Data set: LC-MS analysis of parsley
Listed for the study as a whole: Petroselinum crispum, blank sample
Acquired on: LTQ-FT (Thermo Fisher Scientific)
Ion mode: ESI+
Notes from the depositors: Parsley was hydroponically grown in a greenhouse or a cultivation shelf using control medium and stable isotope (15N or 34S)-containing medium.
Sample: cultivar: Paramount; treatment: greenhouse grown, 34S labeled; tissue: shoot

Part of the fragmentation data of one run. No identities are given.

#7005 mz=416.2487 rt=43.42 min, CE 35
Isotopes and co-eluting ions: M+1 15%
	399.1330, int 100
	352.9035, int 15
	235.0133, int 5
	146.9727, int 4
	278.9236, int 4
	190.8810, int 4

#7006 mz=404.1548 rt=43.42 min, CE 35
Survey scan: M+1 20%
	369.1977, int 100
	386.2853, int 51
	329.9116, int 30
	249.0829, int 30
	389.3330, int 28
	390.0041, int 26
	270.2931, int 19
	247.0876, int 18
	358.9120, int 16
	242.0475, int 16
	376.9851, int 16
	376.0819, int 14
	334.3088, int 11
	241.0577, int 9
	388.0306, int 8

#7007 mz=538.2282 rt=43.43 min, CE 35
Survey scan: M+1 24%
	504.1312, int 100
	503.4762, int 54
	342.1492, int 39
	312.1510, int 27
	359.7524, int 23
	340.9091, int 19
	324.2667, int 18
	323.3260, int 13
	311.0829, int 11
	358.7560, int 10
	521.2454, int 7
	494.2811, int 4
	330.0409, int 3

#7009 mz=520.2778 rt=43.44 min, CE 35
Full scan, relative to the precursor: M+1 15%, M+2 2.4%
	466.9005, int 100
	484.8218, int 8
	425.0200, int 6
	248.9722, int 4

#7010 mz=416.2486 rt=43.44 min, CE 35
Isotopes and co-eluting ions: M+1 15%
	399.1416, int 100
	353.0529, int 11
	234.9346, int 5
	278.8658, int 4
	190.9441, int 4
	146.8951, int 3

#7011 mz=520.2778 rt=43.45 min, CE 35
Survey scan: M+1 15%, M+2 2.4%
	467.9613, int 100
	467.2620, int 15
	485.7742, int 10
	426.0024, int 5

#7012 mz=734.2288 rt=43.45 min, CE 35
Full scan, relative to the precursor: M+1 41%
	602.2330, int 100
	332.1377, int 31
	314.2390, int 22
	464.1375, int 22
	410.2422, int 7
	271.1255, int 7
	296.1673, int 7
	446.1797, int 7
	428.2512, int 6
	584.2864, int 4

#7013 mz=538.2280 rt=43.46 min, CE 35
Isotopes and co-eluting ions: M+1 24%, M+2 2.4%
	503.9136, int 100
	341.9969, int 34
	312.2543, int 25
	324.1454, int 18
	359.9733, int 18
	358.9741, int 14
	340.9028, int 12
	503.2265, int 12
	323.1213, int 9
	521.2297, int 9
	311.1575, int 8
	330.1739, int 3
	329.3813, int 3
	502.2944, int 3

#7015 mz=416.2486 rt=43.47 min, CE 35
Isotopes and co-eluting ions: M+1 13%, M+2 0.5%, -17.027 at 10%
	399.0885, int 100
	352.9423, int 13
	234.9604, int 6
	147.0601, int 4
	190.9933, int 4

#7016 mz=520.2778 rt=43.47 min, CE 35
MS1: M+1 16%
	468.0026, int 100
	467.3557, int 37
	485.8692, int 9
	425.9822, int 5
	485.1037, int 4

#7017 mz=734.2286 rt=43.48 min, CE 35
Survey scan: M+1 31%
	602.1860, int 100
	332.0927, int 28
	464.3028, int 20
	314.1760, int 19
	410.1153, int 9
	271.1685, int 8
	296.2031, int 8
	446.1613, int 6
	428.2457, int 5
	584.2231, int 4

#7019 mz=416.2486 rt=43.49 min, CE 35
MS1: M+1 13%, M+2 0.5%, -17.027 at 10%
	400.1750, int 100
	353.9335, int 10
	399.0901, int 10
	353.1756, int 4
	235.1816, int 3

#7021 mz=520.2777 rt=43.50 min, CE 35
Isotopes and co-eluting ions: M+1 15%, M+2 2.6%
	468.0563, int 100
	467.1567, int 13
	485.9258, int 8
	426.0776, int 4
	485.0352, int 4

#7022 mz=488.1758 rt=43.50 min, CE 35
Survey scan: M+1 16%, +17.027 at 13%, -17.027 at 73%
	306.9409, int 100
	289.0375, int 37
	162.9372, int 19
	326.1145, int 12
	469.7431, int 9
	288.2628, int 7
	444.3830, int 3
	336.1198, int 3
	461.3808, int 3

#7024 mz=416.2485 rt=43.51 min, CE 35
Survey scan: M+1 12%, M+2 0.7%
	400.2779, int 100
	353.9871, int 17
	234.9298, int 4
	236.0497, int 4
	353.0721, int 4
	190.8929, int 4
	324.0641, int 4
	146.9514, int 3

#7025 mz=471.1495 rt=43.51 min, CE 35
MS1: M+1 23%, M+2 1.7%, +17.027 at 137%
	427.2514, int 100
	453.2382, int 67
	424.9420, int 28
	309.2901, int 25
	297.2350, int 18
	347.1674, int 14
	239.1015, int 13
	339.0502, int 13
	355.3445, int 12
	349.3907, int 11
	318.2554, int 11
	409.1275, int 11
	327.3298, int 10
	452.0863, int 7
	428.1856, int 7
	457.0143, int 7
	335.0662, int 7
	223.1547, int 6
	399.4038, int 6
	289.1954, int 6
	283.0318, int 6
	165.1810, int 5

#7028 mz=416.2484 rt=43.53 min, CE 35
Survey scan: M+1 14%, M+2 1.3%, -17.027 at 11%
	400.1431, int 100
	399.1594, int 17
	354.0048, int 9
	353.2678, int 5
	236.0132, int 4
	147.0182, int 3
	234.9693, int 3

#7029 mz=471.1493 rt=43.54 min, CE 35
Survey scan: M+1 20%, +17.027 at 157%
	427.2746, int 100
	424.4821, int 22
	289.1324, int 20
	461.8327, int 17
	309.0232, int 13
	453.3136, int 12
	405.4645, int 12
	454.1293, int 11
	406.6667, int 7
	407.2738, int 6
	383.4270, int 6
	389.1767, int 6
	413.3501, int 5
	321.2692, int 5
	423.1058, int 5
	443.3408, int 5
	425.2317, int 5
	311.2659, int 5
	463.0145, int 4
	385.2245, int 4
	334.1842, int 4
	435.1596, int 4

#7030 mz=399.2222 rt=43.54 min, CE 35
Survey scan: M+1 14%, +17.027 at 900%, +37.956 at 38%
	381.2625, int 100
	353.1201, int 59
	322.9084, int 37
	314.0775, int 34
	190.7910, int 34
	351.7307, int 29
	217.2530, int 28
	355.1122, int 22
	271.2005, int 20
	201.0991, int 17
	307.1019, int 17
	273.1157, int 17
	337.0939, int 16
	382.4713, int 16
	315.0204, int 16
	339.1638, int 16
	311.1440, int 14
	233.0177, int 14
	136.9626, int 13
	367.2352, int 11
	232.1109, int 11
	328.8878, int 11

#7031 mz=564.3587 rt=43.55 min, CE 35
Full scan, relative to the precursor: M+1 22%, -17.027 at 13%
	547.1438, int 100
	473.1767, int 21

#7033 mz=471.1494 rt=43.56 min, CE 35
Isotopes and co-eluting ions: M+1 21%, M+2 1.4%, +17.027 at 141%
	427.1126, int 100
	453.2470, int 44
	424.9641, int 35
	289.0941, int 33
	309.0532, int 22
	452.3689, int 21
	256.9894, int 12
	444.2739, int 10
	435.4917, int 9
	301.0542, int 9
	290.9051, int 8
	333.2914, int 8
	385.1018, int 8
	287.0399, int 7
	289.9602, int 7
	413.3154, int 5
	275.0460, int 4
	417.0819, int 4
	383.9118, int 4
	285.2112, int 4
	394.9988, int 4
	270.9296, int 4

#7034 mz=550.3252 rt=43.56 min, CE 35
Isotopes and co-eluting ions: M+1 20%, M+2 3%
	497.1141, int 100
	496.4991, int 12
	455.0123, int 7
	190.9502, int 6
	235.0983, int 5
	323.0869, int 4
	468.0705, int 4
	278.9277, int 4

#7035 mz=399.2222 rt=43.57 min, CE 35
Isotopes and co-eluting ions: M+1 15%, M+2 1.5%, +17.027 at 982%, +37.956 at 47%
	147.0412, int 100
	353.0807, int 92
	190.8891, int 54
	381.2081, int 27
	297.0148, int 23
	356.3150, int 19
	341.2442, int 17
	265.0641, int 15
	390.1091, int 14
	176.9523, int 12
	279.1801, int 12
	235.0669, int 10
	295.3371, int 9
	367.2480, int 9
	207.0698, int 9
	344.1114, int 7
	132.9790, int 7
	291.0694, int 7
	334.1194, int 7
	267.0229, int 5
	220.9753, int 5
	351.2054, int 5

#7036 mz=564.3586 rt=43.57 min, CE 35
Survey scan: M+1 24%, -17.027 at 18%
	547.1620, int 100
	473.2314, int 22

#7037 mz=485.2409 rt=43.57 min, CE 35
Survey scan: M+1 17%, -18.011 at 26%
	467.3104, int 100
	441.1308, int 47
	323.1354, int 32
	335.1169, int 20
	333.1451, int 15
	353.2135, int 13
	289.0483, int 12
	391.0849, int 8
	191.1480, int 7
	424.1991, int 7
	468.4020, int 7
	398.2173, int 6
	455.3603, int 6
	475.8464, int 5
	377.3705, int 5
	395.8991, int 5
	388.2289, int 4
	305.1517, int 4
	261.2564, int 4
	237.0612, int 4
	427.3092, int 4
	316.3464, int 3

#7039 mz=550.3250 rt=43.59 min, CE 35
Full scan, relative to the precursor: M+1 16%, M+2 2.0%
	497.0701, int 100
	234.9041, int 6
	455.0988, int 6
	191.0377, int 5
	322.9381, int 4
	278.9162, int 4

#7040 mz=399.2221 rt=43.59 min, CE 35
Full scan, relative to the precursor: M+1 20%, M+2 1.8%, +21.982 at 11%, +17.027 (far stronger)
	352.8488, int 100
	234.9265, int 72
	278.9561, int 66
	146.8848, int 37
	381.2044, int 36
	356.0468, int 21
	351.3292, int 20
	323.2406, int 20
	251.3044, int 17
	327.3850, int 17
	168.8968, int 17
	308.8945, int 16
	384.1102, int 15
	191.0091, int 15
	294.8042, int 15
	354.9879, int 14
	121.0217, int 14
	176.8372, int 14
	329.3087, int 12
	363.1969, int 8
	207.2210, int 8
	274.3128, int 7

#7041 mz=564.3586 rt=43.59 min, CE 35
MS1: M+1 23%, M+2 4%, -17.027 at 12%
	547.1153, int 100
	473.1703, int 20

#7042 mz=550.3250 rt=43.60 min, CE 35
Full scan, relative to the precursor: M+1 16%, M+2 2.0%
	497.0673, int 100
	498.1154, int 6
	455.0551, int 5
	235.0341, int 4
	191.0127, int 4

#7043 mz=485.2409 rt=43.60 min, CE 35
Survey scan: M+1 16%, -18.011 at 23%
	467.3765, int 100
	441.2299, int 24
	323.1894, int 14
	333.2243, int 8
	457.2620, int 7
	335.1803, int 6
	289.1192, int 5
	468.2505, int 5
	398.3469, int 5
	416.1681, int 5
	455.3030, int 5
	319.0051, int 4
	353.2113, int 4
	410.2171, int 4
	395.3217, int 3
